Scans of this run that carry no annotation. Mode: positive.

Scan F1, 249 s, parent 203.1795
55.0548 : 4
58.0658 : 5
67.0548 : 4
69.0341 : 4
69.0704 : 7
81.0703 : 17
83.0859 : 5
84.9601 : 4
87.0445 : 4
93.0702 : 11
95.0859 : 51
105.0701 : 15
107.0857 : 31
109.1014 : 34
119.0856 : 15
121.1012 : 19
123.1168 : 8
124.1121 : 10
126.0662 : 6
129.0182 : 7
130.0976 : 5
133.1011 : 17
147.1167 : 37
158.0923 : 14
161.1323 : 15
175.1481 : 9
192.1125 : 5
203.1792 : 100

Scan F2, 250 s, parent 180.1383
93.0702 : 1
95.0859 : 1
107.0858 : 1
110.0602 : 1
116.9718 : 1
121.1014 : 1
124.0758 : 23
125.0790 : 1
135.1165 : 1
137.0834 : 16
138.0916 : 3
157.0106 : 1
163.1114 : 1
174.9850 : 2
180.1381 : 100

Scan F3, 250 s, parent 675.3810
81.0189 : 30
148.0607 : 10
175.0842 : 9
177.0633 : 73
178.0670 : 8
180.0870 : 19
191.1154 : 8
194.0899 : 32
205.0945 : 25
218.0899 : 8
219.1105 : 9
246.1212 : 12
248.1367 : 13
264.1313 : 9
275.1474 : 28
276.1273 : 9
291.1424 : 26
306.1658 : 33
307.1689 : 8
319.1373 : 14
338.1558 : 10
361.1840 : 84
362.1869 : 25
406.2424 : 19
430.2423 : 100
431.2454 : 38
519.2898 : 74
520.2928 : 41

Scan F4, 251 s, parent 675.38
81.0190 : 20
148.0604 : 8
175.0840 : 6
177.0634 : 58
180.0872 : 17
191.1155 : 7
194.0899 : 24
205.0947 : 20
218.0899 : 7
219.1107 : 6
246.1214 : 9
248.1369 : 10
264.1320 : 5
275.1476 : 23
276.1291 : 7
291.1426 : 22
306.1661 : 36
317.1949 : 5
319.1378 : 16
338.1549 : 6
359.2042 : 7
361.1842 : 74
362.1883 : 7
406.2424 : 20
430.2425 : 100
431.2462 : 11
519.2903 : 81
520.2926 : 10

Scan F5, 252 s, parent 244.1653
55.0548 : 9
57.0704 : 4
70.0655 : 100
71.0733 : 21
72.0812 : 64
82.0654 : 28
84.0810 : 48
85.0650 : 12
102.0915 : 6
114.0912 : 12
131.1175 : 31
211.0859 : 7
227.1382 : 9

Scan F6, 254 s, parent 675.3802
81.0190 : 25
148.0607 : 8
156.1131 : 6
175.0848 : 8
177.0633 : 56
180.0869 : 16
191.1157 : 6
194.0899 : 25
205.0945 : 21
208.1443 : 11
218.0900 : 7
246.1203 : 9
248.1359 : 10
256.1649 : 6
275.1474 : 24
276.1300 : 8
291.1420 : 22
306.1656 : 27
319.1378 : 14
338.1562 : 8
359.2046 : 9
361.1837 : 78
362.1876 : 6
406.2412 : 17
430.2419 : 100
431.2445 : 12
519.2893 : 77
520.2928 : 13

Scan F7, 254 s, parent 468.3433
70.0657 : 6
82.0655 : 10
124.0868 : 5
126.1026 : 5
131.1180 : 5
156.1129 : 6
164.0816 : 23
178.0972 : 23
208.1439 : 9
226.1543 : 6
236.1762 : 5
236.2117 : 9
248.2117 : 6
252.1708 : 6
266.2222 : 6
276.2065 : 41
277.2115 : 8
294.2171 : 100
295.2199 : 12
310.2122 : 16
320.1964 : 6
378.2747 : 23
396.2848 : 14
404.2888 : 6
418.3048 : 6
436.3167 : 5
450.3321 : 16
468.3449 : 14

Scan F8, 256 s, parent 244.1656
55.0550 : 9
57.0706 : 3
63.8934 : 6
70.0658 : 100
71.0735 : 22
72.0814 : 65
82.0656 : 26
84.0813 : 52
85.0653 : 12
88.0760 : 3
102.0917 : 7
114.0915 : 11
131.1180 : 27
227.1393 : 8

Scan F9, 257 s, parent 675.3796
81.0189 : 19
148.0605 : 8
175.0838 : 6
177.0632 : 56
180.0869 : 15
191.1149 : 5
194.0898 : 26
205.0942 : 18
218.0898 : 6
219.1098 : 6
246.1205 : 9
248.1365 : 10
264.1313 : 7
275.1474 : 26
276.1299 : 8
278.1454 : 6
291.1420 : 22
306.1655 : 36
317.1941 : 6
319.1370 : 15
359.2049 : 9
361.1836 : 77
362.1869 : 6
406.2420 : 16
430.2419 : 100
431.2451 : 11
519.2896 : 85
520.2916 : 12

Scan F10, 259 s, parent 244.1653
55.0549 : 8
57.0706 : 7
70.0657 : 100
71.0734 : 19
72.0813 : 60
82.0656 : 29
84.0812 : 47
85.0652 : 13
88.0761 : 3
102.0916 : 6
114.0916 : 13
131.1179 : 31
226.0803 : 7
227.1383 : 9

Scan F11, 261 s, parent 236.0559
69.0704 : 21
167.9934 : 100
168.9967 : 5
236.0560 : 11

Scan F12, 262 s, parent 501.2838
376.1993 : 100
377.2024 : 16
501.2830 : 20

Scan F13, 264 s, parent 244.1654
55.0548 : 9
56.0500 : 4
57.0704 : 7
70.0656 : 100
71.0734 : 19
72.0813 : 63
82.0655 : 27
84.0812 : 50
85.0652 : 13
88.0759 : 4
102.0916 : 6
114.0915 : 10
131.1178 : 27
226.0804 : 8
227.0841 : 3
227.1385 : 9

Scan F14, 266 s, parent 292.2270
55.0547 : 11
67.0546 : 18
69.0703 : 13
81.0702 : 27
82.0655 : 15
83.0857 : 11
91.0543 : 14
93.0699 : 18
95.0857 : 18
105.0699 : 22
107.0855 : 23
109.0646 : 12
109.1011 : 14
119.0854 : 16
121.0647 : 11
121.1011 : 14
131.0851 : 21
133.1010 : 26
145.1008 : 17
147.1166 : 22
149.0957 : 19
159.1164 : 18
163.1111 : 15
173.1322 : 14
247.2049 : 15
257.1894 : 19
275.1998 : 100
292.2277 : 11

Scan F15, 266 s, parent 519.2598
167.1413 : 3
184.1075 : 7
208.1438 : 38
209.1472 : 3
210.1230 : 6
225.1461 : 4
226.1540 : 5
256.1647 : 8
264.1010 : 100
265.1043 : 11

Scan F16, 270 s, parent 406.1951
70.0656 : 4
82.0654 : 5
91.0545 : 4
113.0711 : 3
126.1030 : 5
156.1131 : 5
163.0841 : 4
178.1332 : 3
191.0789 : 100
192.0821 : 5
208.1441 : 8
209.0894 : 92
210.0929 : 3
212.1185 : 10
226.1546 : 3
238.1550 : 4

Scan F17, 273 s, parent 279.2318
55.0549 : 12
67.0548 : 68
69.0704 : 31
71.0497 : 8
79.0547 : 17
81.0703 : 100
83.0860 : 18
85.0652 : 7
93.0702 : 27
95.0859 : 96
97.0651 : 10
97.1015 : 11
105.0702 : 7
107.0858 : 25
109.1014 : 55
119.0857 : 11
121.1013 : 30
123.1169 : 24
131.0856 : 7
133.1011 : 13
135.1168 : 24
137.1322 : 10
145.1012 : 7
147.1168 : 12
149.1324 : 11
161.1324 : 11
261.2213 : 14
279.2318 : 11

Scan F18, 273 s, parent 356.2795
55.0549 : 8
60.0450 : 100
67.0548 : 37
69.0704 : 16
81.0703 : 65
83.0860 : 15
85.0652 : 8
93.0703 : 12
95.0859 : 74
97.1015 : 9
107.0857 : 10
109.1013 : 40
119.0856 : 9
121.1012 : 20
123.1169 : 19
133.1011 : 11
135.1169 : 15
147.1168 : 11
149.1328 : 8
154.1225 : 14
158.1537 : 20
161.1322 : 10
172.1332 : 13
261.2207 : 10
296.2578 : 37
314.2687 : 72
315.2723 : 8
356.2791 : 44

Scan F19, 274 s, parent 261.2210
67.0548 : 39
69.0704 : 17
79.0548 : 27
81.0704 : 59
83.0860 : 13
91.0546 : 23
93.0703 : 55
95.0859 : 57
97.0655 : 10
105.0702 : 32
107.0857 : 42
109.1014 : 30
119.0857 : 26
121.1013 : 100
131.0856 : 24
133.1011 : 36
135.1169 : 63
145.1013 : 24
147.1167 : 43
149.1323 : 26
159.1168 : 21
161.1323 : 43
163.1478 : 10
173.1323 : 14
175.1481 : 11
187.1481 : 15
243.2105 : 45
261.2211 : 88

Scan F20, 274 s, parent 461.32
208.1443 : 100
209.1477 : 19
461.3196 : 10

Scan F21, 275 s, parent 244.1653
55.0547 : 9
57.0705 : 8
70.0656 : 100
71.0691 : 4
71.0734 : 20
71.0860 : 6
72.0813 : 67
82.0655 : 28
84.0811 : 54
85.0651 : 15
88.0760 : 4
102.0916 : 7
114.0913 : 14
121.1016 : 5
131.1177 : 33
147.1168 : 5
197.1110 : 5
227.1384 : 11

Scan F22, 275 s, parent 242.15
57.0705 : 26
58.0657 : 6
70.0656 : 4
71.0860 : 36
82.0655 : 7
83.0733 : 9
84.0559 : 4
97.0640 : 8
110.0714 : 20
110.0837 : 8
112.0757 : 4
124.0869 : 12
125.0948 : 44
130.1591 : 14
152.1180 : 10
164.1179 : 6
166.1336 : 54
167.1418 : 13
168.1129 : 5
169.1160 : 8
170.0922 : 50
195.1322 : 13
196.1080 : 72
197.1120 : 4
210.1236 : 15
210.1548 : 9
211.1313 : 27
242.1497 : 100

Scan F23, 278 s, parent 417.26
156.1128 : 3
166.1338 : 4
176.1183 : 3
184.1080 : 15
192.1495 : 4
208.1443 : 100
209.1479 : 5
210.1236 : 11
224.1391 : 3
225.1469 : 6
256.1652 : 9

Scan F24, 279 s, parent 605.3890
156.1131 : 4
177.0632 : 3
177.0999 : 3
199.0689 : 4
208.1446 : 9
227.1389 : 3
256.1656 : 5
294.1416 : 7
316.2241 : 3
318.2401 : 44
319.2436 : 4
404.2764 : 3
446.2713 : 5
447.2824 : 89
448.2851 : 11
515.3279 : 4
516.3405 : 100
517.3433 : 16
605.3871 : 16

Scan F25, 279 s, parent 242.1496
56.9655 : 5
57.0705 : 6
58.0657 : 4
71.0860 : 7
82.0654 : 3
83.0733 : 8
84.0559 : 5
97.0638 : 8
97.9915 : 7
110.0715 : 18
110.0836 : 7
124.0867 : 10
125.0948 : 45
130.1589 : 4
152.1179 : 8
164.1179 : 5
166.1336 : 54
167.1415 : 14
170.0921 : 46
171.0946 : 3
195.1315 : 6
196.1078 : 75
196.1449 : 3
197.1123 : 4
210.1236 : 14
210.1539 : 5
211.1312 : 20
242.1496 : 100

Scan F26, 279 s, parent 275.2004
55.0549 : 19
67.0547 : 33
69.0704 : 23
79.0547 : 31
81.0703 : 60
83.0858 : 20
91.0545 : 46
93.0701 : 59
95.0858 : 42
105.0700 : 67
107.0856 : 58
109.1012 : 25
117.0699 : 14
119.0856 : 78
121.1012 : 55
131.0855 : 25
133.1010 : 100
135.1167 : 52
145.1010 : 36
147.1166 : 78
149.0959 : 24
149.1323 : 30
159.1166 : 29
161.1322 : 49
173.1321 : 17
175.1480 : 23
259.2051 : 26
275.2009 : 74

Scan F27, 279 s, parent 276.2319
55.0549 : 22
67.0547 : 39
69.0704 : 34
79.0547 : 42
81.0703 : 72
83.0859 : 28
91.0544 : 50
93.0701 : 100
95.0857 : 62
105.0700 : 58
107.0856 : 87
109.1012 : 34
119.0855 : 78
121.1011 : 90
131.0854 : 25
133.1010 : 90
135.1166 : 99
145.1010 : 33
147.1165 : 77
149.0956 : 19
149.1322 : 67
159.1165 : 32
161.1321 : 70
163.1477 : 22
171.1164 : 22
175.1478 : 48
241.1944 : 30
259.2051 : 60

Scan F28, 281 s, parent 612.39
57.0705 : 25
137.0595 : 17
138.0629 : 6
166.1332 : 5
175.1115 : 6
184.1079 : 28
185.1113 : 9
208.1083 : 9
208.1440 : 32
209.1475 : 13
210.1234 : 32
211.1269 : 14
224.1382 : 10
225.0903 : 5
225.1465 : 37
226.1503 : 19
241.0854 : 5
243.1011 : 38
244.1046 : 26
254.1489 : 37
255.1527 : 23
256.1651 : 100
257.1688 : 57
258.1741 : 7
281.1531 : 8
282.1562 : 8
299.1638 : 12
300.1671 : 15

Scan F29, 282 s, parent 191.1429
55.0548 : 2
63.9899 : 2
69.0340 : 15
69.0704 : 5
81.0703 : 2
83.0495 : 13
83.0859 : 3
93.0702 : 3
95.0857 : 3
97.0651 : 2
105.0700 : 2
107.0857 : 20
119.0855 : 3
121.0648 : 5
121.1011 : 11
131.0854 : 8
133.1011 : 10
135.0803 : 16
135.1166 : 4
145.1009 : 4
147.1166 : 6
149.0960 : 5
149.1323 : 5
158.1088 : 6
161.0956 : 2
173.1322 : 16
176.1192 : 3
191.1427 : 100

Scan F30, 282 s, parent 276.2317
55.0549 : 21
67.0548 : 49
69.0705 : 26
79.0547 : 43
81.0703 : 76
83.0860 : 23
91.0546 : 39
93.0702 : 100
95.0859 : 67
105.0701 : 63
107.0857 : 90
109.1014 : 33
119.0856 : 80
121.1012 : 89
131.0855 : 26
133.1012 : 94
135.1168 : 99
145.1010 : 32
147.1167 : 94
149.1324 : 73
159.1168 : 37
161.1323 : 85
171.1165 : 22
173.1324 : 23
175.1481 : 51
185.1326 : 26
241.1951 : 32
259.2054 : 66

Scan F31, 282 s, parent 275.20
55.0549 : 21
67.0548 : 33
69.0704 : 23
79.0547 : 26
81.0703 : 51
83.0859 : 16
91.0546 : 39
93.0702 : 65
95.0858 : 48
105.0701 : 67
107.0857 : 58
109.1013 : 22
119.0856 : 77
121.1012 : 58
131.0856 : 28
133.1011 : 100
135.1167 : 62
145.1010 : 32
147.1166 : 78
149.1323 : 42
159.1167 : 37
161.1321 : 54
171.1167 : 16
173.1323 : 20
175.1481 : 29
241.1944 : 17
259.2053 : 36
275.2002 : 64

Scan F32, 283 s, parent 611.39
57.0705 : 19
137.0596 : 15
161.0596 : 4
166.1338 : 4
175.1114 : 6
184.1078 : 25
201.0906 : 4
208.1083 : 8
208.1441 : 26
209.1476 : 5
210.1234 : 25
211.1268 : 4
223.1307 : 5
224.1386 : 9
225.0905 : 6
225.1468 : 33
226.1512 : 6
241.0856 : 4
243.1012 : 38
244.1047 : 9
254.1493 : 37
255.1529 : 8
256.1651 : 100
257.1698 : 18
281.1532 : 9
282.1568 : 3
299.1635 : 15
300.1673 : 5

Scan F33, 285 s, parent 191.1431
55.0549 : 2
69.0341 : 15
69.0705 : 5
83.0496 : 14
83.0859 : 3
93.0703 : 3
95.0860 : 2
97.0652 : 2
105.0699 : 2
107.0858 : 18
109.0649 : 1
119.0857 : 3
121.0649 : 4
121.1013 : 11
123.0804 : 2
131.0855 : 9
133.1011 : 8
135.0804 : 15
135.1167 : 3
145.1010 : 4
147.1167 : 7
149.0961 : 5
149.1324 : 4
158.1090 : 6
173.1324 : 16
174.1356 : 2
176.1198 : 2
191.1430 : 100

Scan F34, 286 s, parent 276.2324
67.0548 : 46
69.0704 : 30
79.0547 : 42
81.0703 : 74
83.0859 : 21
91.0546 : 37
93.0702 : 82
95.0858 : 68
105.0701 : 55
107.0857 : 82
109.1013 : 37
119.0856 : 77
121.1012 : 85
131.0852 : 25
133.1011 : 80
135.1167 : 100
145.1008 : 33
147.1166 : 84
149.1323 : 59
159.1168 : 29
161.1321 : 78
163.1476 : 21
171.1163 : 19
173.1324 : 20
175.1478 : 37
185.1323 : 18
241.1946 : 31
259.2054 : 55

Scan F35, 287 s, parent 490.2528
80.0476 : 3
82.0655 : 5
112.0758 : 4
124.0871 : 4
156.1126 : 6
164.1181 : 5
166.1339 : 3
176.1183 : 3
177.1003 : 6
184.1079 : 4
194.1291 : 3
196.1452 : 4
205.0945 : 94
206.0983 : 5
208.1440 : 14
238.1558 : 4
256.1661 : 5
277.1277 : 7
284.1604 : 11
294.1416 : 7
295.1443 : 4
309.1188 : 5
330.1672 : 5
331.1715 : 4
332.1832 : 9
334.1359 : 9
377.2043 : 13
490.2521 : 100

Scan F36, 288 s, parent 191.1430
55.0549 : 2
69.0340 : 14
69.0705 : 5
83.0496 : 14
83.0859 : 2
93.0702 : 3
95.0859 : 4
97.0652 : 2
105.0702 : 2
105.9631 : 2
107.0858 : 17
109.1014 : 2
119.0491 : 2
119.0856 : 4
121.0649 : 5
121.1012 : 12
131.0855 : 8
133.1012 : 8
135.0804 : 16
135.1167 : 4
145.1012 : 5
147.1167 : 6
149.0959 : 4
149.1323 : 6
158.1089 : 7
173.1323 : 16
176.1194 : 3
191.1429 : 100

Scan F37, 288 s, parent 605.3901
70.0657 : 3
124.0871 : 4
156.1129 : 5
184.1077 : 4
208.1451 : 12
238.1554 : 4
256.1641 : 7
294.1429 : 13
318.2401 : 47
319.2438 : 4
446.2694 : 7
447.2825 : 97
448.2864 : 13
516.3406 : 100
517.3424 : 15
605.3867 : 22

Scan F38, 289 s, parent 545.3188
57.0706 : 10
156.1381 : 10
190.1337 : 36
191.1400 : 3
206.1293 : 4
208.1444 : 6
222.1603 : 7
234.1235 : 20
326.1352 : 14
363.2750 : 100
364.2778 : 14

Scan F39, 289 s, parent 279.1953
55.0549 : 29
57.0706 : 26
67.0548 : 58
69.0704 : 88
81.0703 : 91
83.0860 : 35
93.0702 : 35
95.0858 : 100
107.0856 : 51
109.1014 : 58
111.0442 : 81
111.0805 : 18
121.1012 : 46
123.0806 : 22
123.1168 : 45
125.0597 : 44
133.1010 : 19
135.0805 : 20
135.1167 : 46
137.1319 : 18
145.1008 : 21
149.0231 : 38
149.0957 : 18
149.1323 : 35
159.1167 : 26
163.1115 : 32
177.1273 : 29
233.1899 : 28

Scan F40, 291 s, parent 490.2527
82.0656 : 3
136.0735 : 4
176.1185 : 4
177.0641 : 6
181.0947 : 12
183.0742 : 15
203.1040 : 11
205.0948 : 19
208.1449 : 8
234.1211 : 3
256.1656 : 4
264.1315 : 4
294.1425 : 29
332.1468 : 46
333.1502 : 5
401.2049 : 100
402.2079 : 14
490.2535 : 9

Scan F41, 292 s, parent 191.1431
55.0549 : 2
69.0341 : 12
69.0705 : 5
83.0496 : 11
83.0860 : 1
93.0702 : 2
95.0859 : 2
97.0651 : 1
105.0701 : 2
107.0858 : 13
119.0856 : 3
121.0649 : 3
121.1013 : 9
131.0855 : 6
133.1012 : 6
135.0804 : 12
135.1168 : 2
145.1010 : 3
147.1167 : 5
149.0960 : 4
149.1323 : 4
158.1089 : 5
161.0956 : 1
163.1477 : 1
173.1323 : 13
174.1359 : 1
176.1194 : 2
191.1429 : 100

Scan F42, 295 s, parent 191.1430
55.0550 : 2
69.0340 : 13
69.0705 : 5
81.0702 : 2
83.0496 : 10
83.0859 : 2
93.0702 : 2
95.0859 : 2
97.0651 : 1
105.0702 : 2
107.0858 : 14
109.1014 : 1
119.0855 : 3
121.0647 : 4
121.1013 : 8
131.0855 : 7
133.1012 : 7
135.0804 : 12
135.1169 : 2
145.1009 : 3
147.1167 : 6
149.0961 : 3
149.1324 : 3
158.1089 : 5
161.0958 : 1
173.1324 : 14
176.1194 : 3
191.1429 : 100

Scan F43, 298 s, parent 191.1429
64.0211 : 4
69.0341 : 12
69.0704 : 6
81.0704 : 2
83.0496 : 13
83.0859 : 2
93.0703 : 3
95.0859 : 3
105.9633 : 3
107.0858 : 16
109.1013 : 2
119.0494 : 2
119.0857 : 3
121.0652 : 4
121.1013 : 10
131.0855 : 8
133.1012 : 8
135.0804 : 12
135.1167 : 4
145.1010 : 3
147.1167 : 6
149.0961 : 4
149.1325 : 4
150.9510 : 2
158.1089 : 4
173.1324 : 15
176.1192 : 3
191.1430 : 100

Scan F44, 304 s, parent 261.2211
55.0550 : 12
57.0705 : 15
67.0548 : 39
69.0704 : 17
79.0547 : 49
81.0703 : 65
83.0859 : 14
91.0545 : 19
93.0702 : 100
95.0858 : 57
105.0701 : 20
107.0857 : 82
109.1014 : 30
119.0855 : 20
121.1012 : 79
131.0855 : 27
133.1011 : 19
135.1167 : 56
145.1009 : 29
147.1165 : 22
149.1322 : 37
159.1167 : 23
161.1324 : 25
163.1480 : 30
173.1323 : 23
187.1479 : 14
243.2102 : 51
261.2206 : 63

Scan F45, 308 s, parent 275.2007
55.0549 : 26
67.0548 : 28
69.0704 : 33
79.0547 : 26
81.0704 : 50
83.0496 : 27
83.0860 : 21
91.0546 : 38
93.0703 : 46
95.0857 : 44
105.0702 : 62
107.0859 : 39
109.0650 : 20
109.1014 : 35
119.0858 : 51
121.0650 : 19
121.1013 : 41
123.0809 : 18
131.0855 : 29
133.1011 : 60
135.1169 : 22
145.1012 : 42
147.1167 : 74
157.1012 : 17
159.1168 : 37
173.1330 : 21
257.1897 : 27
275.2004 : 100

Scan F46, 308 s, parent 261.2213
57.0706 : 17
67.0549 : 45
69.0705 : 17
79.0548 : 51
81.0704 : 59
83.0860 : 13
91.0545 : 20
93.0703 : 100
95.0859 : 49
105.0704 : 22
107.0859 : 76
109.1015 : 25
119.0856 : 22
121.1013 : 76
131.0856 : 26
133.1012 : 24
135.1169 : 49
145.1011 : 26
147.1165 : 20
149.1323 : 36
159.1170 : 15
161.1323 : 21
163.1480 : 29
173.1325 : 17
175.1477 : 13
187.1479 : 16
243.2105 : 51
261.2209 : 58

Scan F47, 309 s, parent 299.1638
57.0705 : 48
69.0704 : 3
81.0703 : 3
83.0859 : 4
95.0859 : 3
121.0647 : 4
125.0959 : 4
137.0596 : 48
175.1117 : 5
195.0647 : 7
197.0958 : 17
215.1065 : 9
225.0907 : 26
227.0700 : 26
228.0754 : 3
229.1215 : 6
241.0854 : 16
242.0932 : 14
243.1012 : 100
244.1048 : 10
269.1167 : 8
284.1410 : 6
299.1634 : 15

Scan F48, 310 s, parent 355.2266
57.0705 : 100
59.0498 : 19
87.0443 : 7
103.0756 : 39
121.0647 : 11
137.0595 : 17
161.0594 : 26
175.1114 : 13
183.0802 : 7
197.0961 : 6
201.0909 : 35
201.1273 : 7
215.1069 : 11
217.1222 : 21
225.0904 : 21
239.1422 : 11
241.0856 : 6
243.1013 : 73
244.1042 : 6
253.1581 : 10
257.1530 : 27
271.1701 : 9
281.1531 : 33
283.1315 : 9
299.1640 : 42
309.2209 : 7
337.2151 : 8
355.2253 : 14

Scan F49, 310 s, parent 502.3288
57.0705 : 5
63.8995 : 4
70.0657 : 4
79.0548 : 4
81.0704 : 4
84.0813 : 3
93.0703 : 5
95.0858 : 3
107.0857 : 5
121.1012 : 5
131.1180 : 3
135.1168 : 4
203.1068 : 16
208.1444 : 3
226.1551 : 6
259.1691 : 100
260.1725 : 13
342.2430 : 5

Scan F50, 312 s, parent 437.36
221.1647 : 4
305.2584 : 51
306.2616 : 17
323.2690 : 100
324.2722 : 36
389.3159 : 14
390.3190 : 8

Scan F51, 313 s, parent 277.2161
55.0550 : 16
57.0705 : 13
67.0548 : 30
69.0705 : 21
71.0861 : 11
79.0547 : 48
81.0704 : 47
83.0861 : 13
91.0546 : 12
93.0702 : 100
95.0859 : 44
97.1015 : 8
105.0702 : 15
107.0858 : 64
109.1014 : 20
119.0855 : 15
121.1013 : 73
131.0856 : 7
133.1012 : 20
135.1168 : 72
136.1202 : 7
137.0597 : 22
147.1166 : 15
149.1324 : 34
161.1320 : 9
163.1480 : 9
171.1161 : 6
277.2157 : 15

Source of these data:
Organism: Euphorbiaceae
MS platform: Q-Exactive Plus
Preparation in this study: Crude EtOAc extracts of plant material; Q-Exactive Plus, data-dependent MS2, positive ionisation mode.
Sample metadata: material: plant crude extract; method: Q-Exactive Plus, ddMS2, positive mode; extract: ethyl acetate; setting: New Caledonia
Study: New Caledonian Euphorbiaceae part1
